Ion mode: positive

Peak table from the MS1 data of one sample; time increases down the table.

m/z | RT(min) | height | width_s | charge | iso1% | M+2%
124.970 | 12.51 | 9.1e0 | 4 | - | - | -
279.162 | 12.51 | 8.1e0 | 4 | - | - | -
522.371 | 12.52 | 3.4e1 | 5 | - | - | -
115.971 | 12.52 | 3.3e1 | 5 | - | - | -
282.915 | 12.52 | 8.1e0 | 7 | - | - | -
245.896 | 12.52 | 6.7e0 | 3 | - | - | -
512.421 | 12.53 | 1.7e1 | 10 | - | - | -
117.958 | 12.54 | 1.0e1 | 3 | - | - | -
557.446 | 12.54 | 7.1e0 | 5 | - | - | -
107.072 | 12.54 | 6.1e0 | 6 | - | - | -
469.405 | 12.54 | 5.1e0 | 5 | - | - | -
103.965 | 12.55 | 4.1e0 | 4 | - | - | -
115.967 | 12.56 | 2.9e1 | 4 | - | - | -
113.017 | 12.56 | 1.9e1 | 5 | - | - | -
102.092 | 12.57 | 1.3e1 | 5 | - | - | -
137.966 | 12.57 | 1.1e1 | 4 | - | - | -
223.994 | 12.57 | 2.3e1 | 6 | - | - | -
153.962 | 12.57 | 9.6e0 | 6 | - | - | -
102.505 | 12.57 | 5.1e0 | 2 | - | - | -
523.389 | 12.58 | 9.1e0 | 4 | - | - | -
142.998 | 12.59 | 1.4e1 | 12 | - | - | -
473.354 | 12.60 | 2.0e1 | 7 | 1 | 34 | -
196.000 | 12.61 | 1.0e1 | 10 | - | - | -
108.024 | 12.61 | 6.1e0 | 7 | - | - | -
101.075 | 12.62 | 1.3e1 | 4 | - | - | -
522.367 | 12.63 | 2.7e1 | 4 | - | - | -
114.019 | 12.63 | 9.2e0 | 11 | - | - | -
108.965 | 12.63 | 5.1e0 | 5 | - | - | -
143.965 | 12.63 | 4.3e1 | 34 | - | - | -
145.963 | 12.63 | 2.1e1 | 12 | - | - | -
451.377 | 12.63 | 1.0e1 | 4 | - | - | -
140.999 | 12.64 | 3.5e1 | 6 | - | - | -
101.014 | 12.64 | 1.0e1 | 3 | - | - | -
102.130 | 12.64 | 7.5e0 | 7 | - | - | -
163.992 | 12.64 | 7.1e0 | 3 | - | - | -
473.347 | 12.65 | 2.4e1 | 6 | - | - | -
243.893 | 12.66 | 2.0e1 | 5 | - | - | -
128.959 | 12.66 | 1.7e1 | 5 | - | - | -
145.958 | 12.67 | 2.1e1 | 9 | - | - | -
468.398 | 12.68 | 2.1e1 | 6 | - | - | -
165.990 | 12.68 | 2.0e1 | 4 | - | - | -
557.462 | 12.68 | 5.1e0 | 3 | - | - | -
110.528 | 12.69 | 7.6e0 | 5 | - | - | -
169.979 | 12.70 | 6.1e0 | 6 | - | - | -
242.892 | 12.70 | 6.1e0 | 4 | - | - | -
337.284 | 12.72 | 3.1e1 | 3 | - | - | -
512.412 | 12.72 | 1.8e1 | 3 | - | - | -
429.330 | 12.73 | 3.3e1 | 6 | - | - | -
100.019 | 12.73 | 1.1e1 | 3 | - | - | -
185.995 | 12.73 | 9.6e0 | 5 | - | - | -
137.970 | 12.74 | 1.9e1 | 7 | - | - | -
100.957 | 12.74 | 7.3e0 | 4 | - | - | -
146.973 | 12.74 | 7.1e0 | 3 | - | - | -
149.965 | 12.74 | 7.1e0 | 6 | - | - | -
110.961 | 12.74 | 5.1e0 | 4 | - | - | -
451.378 | 12.74 | 8.1e0 | 3 | - | - | -
126.977 | 12.74 | 6.1e0 | 5 | - | - | -
153.990 | 12.74 | 5.1e0 | 8 | - | - | -
145.963 | 12.75 | 2.2e1 | 4 | - | - | -
424.377 | 12.75 | 1.4e1 | 3 | - | - | -
513.418 | 12.75 | 7.1e0 | 4 | - | - | -
102.513 | 12.75 | 6.1e0 | 6 | - | - | -
101.508 | 12.75 | 5.7e0 | 3 | - | - | -
158.969 | 12.76 | 2.4e1 | 9 | - | - | -
468.406 | 12.76 | 2.0e1 | 2 | - | - | -
144.989 | 12.76 | 1.2e1 | 4 | - | - | -
102.093 | 12.76 | 1.2e1 | 10 | - | - | -
473.349 | 12.77 | 2.4e1 | 9 | - | - | -
258.898 | 12.77 | 8.1e0 | 4 | - | - | -
241.890 | 12.78 | 2.3e1 | 3 | - | - | -
100.960 | 12.78 | 6.1e0 | 2 | - | - | -
306.903 | 12.78 | 5.1e0 | 4 | - | - | -
156.991 | 12.79 | 1.5e1 | 4 | - | - | -
130.971 | 12.79 | 1.1e1 | 7 | - | - | -
517.385 | 12.79 | 1.0e1 | 3 | - | - | -
196.005 | 12.80 | 8.6e0 | 3 | - | - | -
151.994 | 12.80 | 5.1e0 | 3 | - | - | -
184.994 | 12.81 | 4.4e1 | 3 | - | - | -
143.963 | 12.81 | 3.7e1 | 8 | - | - | -
163.990 | 12.81 | 8.1e0 | 4 | - | - | -
137.973 | 12.82 | 1.5e1 | 5 | - | - | -
429.338 | 12.83 | 2.7e1 | 7 | - | - | -
113.970 | 12.84 | 3.5e1 | 18 | - | - | -
108.025 | 12.84 | 5.1e0 | 7 | - | - | -
114.020 | 12.84 | 6.1e0 | 3 | - | - | -
110.023 | 12.85 | 3.1e1 | 4 | - | - | -
363.324 | 12.85 | 1.5e1 | 9 | - | - | -
108.967 | 12.85 | 8.1e0 | 5 | - | - | -
125.968 | 12.86 | 1.1e1 | 3 | - | - | -
110.527 | 12.87 | 5.1e0 | 4 | - | - | -
101.075 | 12.88 | 2.0e1 | 10 | - | - | -
101.014 | 12.88 | 1.1e1 | 3 | - | - | -
100.957 | 12.88 | 8.1e0 | 4 | - | - | -
103.962 | 12.89 | 4.1e0 | 3 | - | - | -
284.914 | 12.90 | 1.1e1 | 4 | - | - | -
165.994 | 12.91 | 2.1e1 | 4 | - | - | -
158.008 | 12.91 | 1.0e1 | 3 | - | - | -
284.919 | 12.91 | 1.0e1 | 3 | - | - | -
124.961 | 12.91 | 9.4e0 | 4 | - | - | -
130.968 | 12.91 | 9.1e0 | 2 | - | - | -
